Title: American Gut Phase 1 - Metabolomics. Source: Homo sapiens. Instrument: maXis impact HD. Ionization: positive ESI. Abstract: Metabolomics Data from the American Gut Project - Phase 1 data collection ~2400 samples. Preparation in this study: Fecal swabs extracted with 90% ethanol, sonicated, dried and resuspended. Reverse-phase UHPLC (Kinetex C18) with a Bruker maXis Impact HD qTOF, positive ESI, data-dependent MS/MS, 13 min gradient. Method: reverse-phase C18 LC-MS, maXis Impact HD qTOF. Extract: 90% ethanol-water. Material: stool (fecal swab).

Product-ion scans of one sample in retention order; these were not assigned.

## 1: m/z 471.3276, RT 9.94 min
mz = np.array([90.9740,116.0431,131.0832,148.1239,420.2764,427.1446,451.3689,469.3091,469.3835,471.3327])
y = np.array([46,50,62,88,48,46,51,110,61,999])

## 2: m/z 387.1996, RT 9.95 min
mz = np.array([151.1450,222.9744,339.0665,339.2510,341.1905,385.1938,385.2498,387.1978])
y = np.array([85,63,102,61,115,49,151,999])

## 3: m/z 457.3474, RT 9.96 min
mz = np.array([90.9758,121.0095,133.0793,190.8908,349.1648,351.2048,369.2237,372.9644,455.2194,457.3414])
y = np.array([67,80,56,61,74,78,87,63,56,999])

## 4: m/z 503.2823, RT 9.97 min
mz = np.array([110.0319,167.1086,300.9116,420.2252,437.2137,457.2596,490.2076,500.3654,501.3411,503.2837])
y = np.array([35,35,36,40,54,42,38,35,104,999])

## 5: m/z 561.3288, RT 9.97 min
mz = np.array([206.1347,310.3040,393.2218,393.4594,399.2304,469.5378,515.3167,559.3788,559.5244,561.3253])
y = np.array([52,37,43,30,38,30,141,447,125,999])

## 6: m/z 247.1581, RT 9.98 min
mz = np.array([124.0158,124.0850,125.0913,148.0849,149.0949,165.1106,206.1395,212.8803])
y = np.array([44,999,134,149,90,88,195,50])

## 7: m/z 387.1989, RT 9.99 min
mz = np.array([82.9439,216.9251,218.9204,223.0581,295.1897,341.1906,385.2146,385.2649,385.2969,387.1956])
y = np.array([44,62,50,44,44,147,62,101,101,999])

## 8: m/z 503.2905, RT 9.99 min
mz = np.array([184.8959,224.1186,227.1545,437.4991,447.2863,457.2691,458.2942,482.9809,501.3419,501.3841])
y = np.array([453,373,400,346,346,746,413,346,999,826])

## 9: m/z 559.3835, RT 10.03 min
mz = np.array([283.2687,329.1511,391.1787,457.2781,515.3260,516.3267,556.5143,556.8436,557.4121,559.3797])
y = np.array([74,67,63,124,107,110,63,67,78,999])

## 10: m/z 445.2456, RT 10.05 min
mz = np.array([200.9543,326.0463,388.0593,429.3373,442.2737,443.2427,443.2874,443.3367,443.4597,445.2427])
y = np.array([44,54,52,45,38,57,108,187,44,999])

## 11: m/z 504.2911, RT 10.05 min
mz = np.array([155.0863,399.2319,401.2508,411.2639,425.8461,437.1939,457.2752,501.3672,502.3683,504.2851])
y = np.array([161,155,174,180,199,261,478,149,422,999])

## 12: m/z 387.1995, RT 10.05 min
mz = np.array([80.9457,200.0624,218.9879,312.9848,341.1940,342.1339,346.9682,385.1919,385.2542,387.1987])
y = np.array([56,70,56,91,196,74,51,66,255,999])

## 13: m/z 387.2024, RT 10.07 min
mz = np.array([206.1224,218.9180,221.0016,232.1163,283.1432,339.3329,341.1378,341.1935,385.2148,385.2561])
y = np.array([352,129,115,194,165,201,151,259,144,999])

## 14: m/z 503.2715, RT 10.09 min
mz = np.array([89.0615,122.9839,274.0774,399.2419,437.1871,438.2113,457.2771,458.2863,501.3626,503.2775])
y = np.array([137,77,77,235,106,74,117,89,152,999])

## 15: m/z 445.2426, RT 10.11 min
mz = np.array([80.9452,109.1025,139.0746,341.1599,341.1942,399.1927,399.2427,443.2943,443.3279,445.2411])
y = np.array([42,69,61,40,48,65,77,215,148,999])

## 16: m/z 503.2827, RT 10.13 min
mz = np.array([299.1130,342.2044,363.9459,369.1179,434.1259,445.3350,457.2769,500.4339,501.3422,503.2835])
y = np.array([46,32,58,30,33,36,71,45,91,999])

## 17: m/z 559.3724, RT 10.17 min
mz = np.array([101.0945,124.0875,198.0197,203.1262,253.1397,311.2918,515.3066,556.3627,557.3570,557.5006])
y = np.array([459,541,475,950,491,688,999,573,885,754])

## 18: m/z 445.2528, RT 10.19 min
mz = np.array([107.9666,155.0845,234.0434,276.8723,309.2076,344.9695,357.1874,367.0012,399.2275,443.3165])
y = np.array([408,239,492,253,253,225,478,239,732,999])

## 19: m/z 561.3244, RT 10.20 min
mz = np.array([443.2660,515.3195,516.4940,548.3367,558.4002,559.1754,559.3385,559.3826,559.5128,561.3235])
y = np.array([53,142,49,79,60,49,74,880,181,999])

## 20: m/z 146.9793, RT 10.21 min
mz = np.array([100.1111,122.9610,123.9613,133.9566,146.9779])
y = np.array([78,56,999,218,213])

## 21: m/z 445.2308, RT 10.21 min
mz = np.array([80.9431,216.9271,272.9456,275.1506,302.2165,399.2317,443.2568,443.2900,443.3364,445.2366])
y = np.array([82,63,49,53,46,150,57,88,293,999])

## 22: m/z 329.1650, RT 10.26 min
mz = np.array([93.0672,135.0006,135.0854,140.8181,158.9610,263.0392,286.8209,309.9524,315.1399,327.1206])
y = np.array([588,392,999,646,901,529,470,685,627,411])

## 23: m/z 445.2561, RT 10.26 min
mz = np.array([140.0751,266.1748,299.1441,341.2121,364.9789,399.2333,400.2360,424.8053,443.2468,443.3053])
y = np.array([144,212,212,159,212,749,954,250,265,999])

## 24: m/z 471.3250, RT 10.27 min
mz = np.array([80.9469,293.1257,307.1186,349.1914,350.9646,423.3293,425.9342,468.3810,468.9991,471.3276])
y = np.array([38,71,59,57,47,45,52,54,47,999])

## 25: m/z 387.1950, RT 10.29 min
mz = np.array([251.0111,313.1595,324.2989,338.3382,341.1915,342.1927,368.2783,385.0812,385.2487,387.1985])
y = np.array([69,89,83,78,117,105,75,72,261,999])

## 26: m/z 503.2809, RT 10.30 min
mz = np.array([90.9742,165.0839,337.1540,371.2577,449.2659,457.2653,458.2815,473.2102,501.3585,503.2833])
y = np.array([49,47,43,47,49,65,82,43,168,999])

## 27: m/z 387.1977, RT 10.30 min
mz = np.array([132.8949,218.0193,239.1176,339.2070,341.1851,348.1953,385.2491,385.2912,385.3421,387.1991])
y = np.array([62,54,60,47,77,37,82,120,96,999])

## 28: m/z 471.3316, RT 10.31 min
mz = np.array([263.1711,404.9674,409.2162,423.3246,428.9615,429.1841,429.9599,468.9969,469.5317,471.3298])
y = np.array([57,64,102,48,61,50,50,64,36,999])

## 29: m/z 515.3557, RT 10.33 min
mz = np.array([89.0597,171.1388,252.9662,281.2587,469.3539,477.8144,512.4951,513.3370,513.3654,515.3569])
y = np.array([56,62,51,66,66,64,76,88,51,999])

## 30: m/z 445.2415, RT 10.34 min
mz = np.array([177.1121,207.1708,234.1720,267.1458,309.1296,353.1796,399.2378,443.2963,443.3387,445.2406])
y = np.array([33,30,28,26,26,26,79,155,127,999])

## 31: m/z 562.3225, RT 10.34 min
mz = np.array([115.1086,183.0647,298.2819,513.3763,515.3292,559.3194,559.3776,559.5222,560.3851,560.5214])
y = np.array([142,97,121,121,139,151,999,514,505,248])

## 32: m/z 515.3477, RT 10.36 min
mz = np.array([133.0859,175.0983,218.9217,229.2303,344.8595,512.5192,513.2018,513.3559,513.5211,515.3511])
y = np.array([75,56,63,66,68,160,59,63,120,999])

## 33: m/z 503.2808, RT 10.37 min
mz = np.array([229.0827,240.0777,329.9019,358.1731,364.1609,457.2848,458.2704,501.3669,501.5262,503.2826])
y = np.array([35,34,58,41,32,36,72,46,37,999])

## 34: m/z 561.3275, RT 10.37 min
mz = np.array([124.0654,216.9250,229.0500,276.3437,473.2526,515.3171,518.9809,559.3777,559.5250,561.3253])
y = np.array([54,54,52,55,70,147,71,771,299,999])

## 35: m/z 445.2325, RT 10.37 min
mz = np.array([89.0571,256.9672,278.1048,299.8821,353.2256,399.1991,399.2390,399.8832,443.2953,443.3419])
y = np.array([409,329,306,341,409,272,999,329,442,386])

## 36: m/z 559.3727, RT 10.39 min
mz = np.array([87.0409,173.1574,203.1254,204.1343,332.3454,515.3300,516.3162,556.3707,557.3185,559.3799])
y = np.array([72,108,65,82,82,217,84,156,72,999])

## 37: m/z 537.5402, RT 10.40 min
mz = np.array([161.0806,191.0687,275.8007,281.2480,281.2886,282.2762,283.2597,299.3043,417.1474,479.3178])
y = np.array([72,72,83,98,143,999,143,101,75,89])

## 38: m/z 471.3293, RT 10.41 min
mz = np.array([90.9785,215.2060,246.9937,357.6994,400.9961,412.2506,412.9999,423.2556,425.2744,445.3124])
y = np.array([833,699,600,966,799,699,799,633,666,999])

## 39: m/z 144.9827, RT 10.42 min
mz = np.array([80.9399,104.0227,121.9668,131.9587,144.9813])
y = np.array([30,53,999,329,565])

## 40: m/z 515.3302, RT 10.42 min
mz = np.array([226.9445,256.2586,315.7932,320.9482,375.2026,470.3150,512.4894,512.5141,513.3196,513.5088])
y = np.array([510,612,612,530,428,754,428,510,510,999])

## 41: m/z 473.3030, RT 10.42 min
mz = np.array([98.9823,288.9730,404.9700,417.0012,471.3315,473.3079])
y = np.array([99,45,59,51,999,526])

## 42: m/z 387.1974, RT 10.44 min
mz = np.array([115.9612,159.1771,283.1408,284.1561,304.9819,315.8025,341.1950,360.9960,385.2527,387.1984])
y = np.array([46,46,34,60,44,42,105,48,276,999])

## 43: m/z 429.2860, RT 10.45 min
mz = np.array([90.9802,119.0840,135.0764,226.9503,255.0447,416.3361,427.2558,427.3033,427.4113,429.2816])
y = np.array([85,80,136,209,106,112,77,999,91,507])

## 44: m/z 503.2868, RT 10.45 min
mz = np.array([274.1625,353.2326,423.2404,437.1857,443.2287,457.2729,458.2752,500.4261,501.3210,503.2804])
y = np.array([58,72,56,62,51,70,54,54,107,999])

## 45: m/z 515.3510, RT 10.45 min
mz = np.array([101.0950,186.0485,226.9535,256.2739,283.2566,344.9864,469.3193,512.5583,513.3052,513.5273])
y = np.array([508,396,476,396,428,460,523,428,412,999])

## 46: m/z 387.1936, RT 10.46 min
mz = np.array([168.0676,252.9462,291.1669,341.1905,341.9659,365.9697,385.2548,385.3627,387.1979])
y = np.array([42,51,44,78,45,40,328,40,999])

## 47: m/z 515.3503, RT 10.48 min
mz = np.array([158.9613,205.1220,275.0640,283.2622,336.8033,348.8939,370.2270,513.3389,513.4678,515.3535])
y = np.array([72,56,56,93,58,56,58,93,81,999])

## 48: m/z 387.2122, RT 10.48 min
mz = np.array([97.0643,203.0596,248.9867,279.1413,283.1546,319.0072,341.1952,384.9770,385.1308,385.2553])
y = np.array([460,317,587,301,619,476,428,412,539,999])

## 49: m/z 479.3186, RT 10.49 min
mz = np.array([130.0554,245.1521,267.1822,298.2714,311.1011,359.9310,392.9913,439.0032,477.2850,479.3200])
y = np.array([66,41,78,53,66,51,44,49,49,999])

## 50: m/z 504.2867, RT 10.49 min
mz = np.array([162.9907,231.1010,237.1038,379.0959,445.1921,457.2740,471.3680,488.5542,501.3737,504.2893])
y = np.array([186,240,200,160,160,473,173,220,433,999])
